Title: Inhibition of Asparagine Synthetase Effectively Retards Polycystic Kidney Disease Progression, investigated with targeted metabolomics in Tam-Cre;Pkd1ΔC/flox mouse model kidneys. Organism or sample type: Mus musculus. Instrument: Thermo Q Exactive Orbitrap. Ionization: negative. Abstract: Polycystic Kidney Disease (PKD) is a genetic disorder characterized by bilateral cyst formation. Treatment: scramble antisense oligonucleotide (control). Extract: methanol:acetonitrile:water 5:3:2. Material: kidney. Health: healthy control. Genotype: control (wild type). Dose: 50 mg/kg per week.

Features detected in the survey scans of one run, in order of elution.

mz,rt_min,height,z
241.108,0.65,3.4e5,-
229.083,0.65,3.1e5,-
365.156,0.65,2.9e5,-
701.191,0.65,2.1e5,-
125.005,0.65,2.1e5,-
250.093,0.65,1.7e5,-
255.233,0.65,1.6e5,-
199.072,0.65,1.5e5,-
197.046,0.65,1.5e5,-
354.072,0.65,1.1e5,-
257.103,0.65,9.8e4,-
313.057,0.66,6.7e5,-
345.143,0.66,6.6e5,-
790.229,0.66,6.5e5,-
111.009,0.66,5.9e5,-
131.083,0.66,5.8e5,-
526.119,0.66,5.7e5,-
201.088,0.66,5.2e5,-
177.077,0.66,5.1e5,-
323.146,0.66,4.2e5,-
331.128,0.66,3.9e5,-
289.002,0.66,3.7e5,-
264.109,0.66,3.2e5,-
725.236,0.66,3.1e5,-
231.099,0.66,3.0e5,-
299.103,0.66,3.0e5,-
125.007,0.66,2.9e5,-
711.220,0.66,2.8e5,-
208.028,0.66,2.7e5,-
108.012,0.66,2.6e5,-
205.072,0.66,2.5e5,-
256.050,0.66,2.5e5,-
388.149,0.66,2.0e5,-
300.073,0.66,1.8e5,-
127.040,0.66,1.3e5,-
164.039,0.66,5.8e5,-
278.070,0.66,5.7e5,-
131.035,0.66,5.5e5,-
262.075,0.66,5.4e5,-
220.119,0.66,5.2e5,-
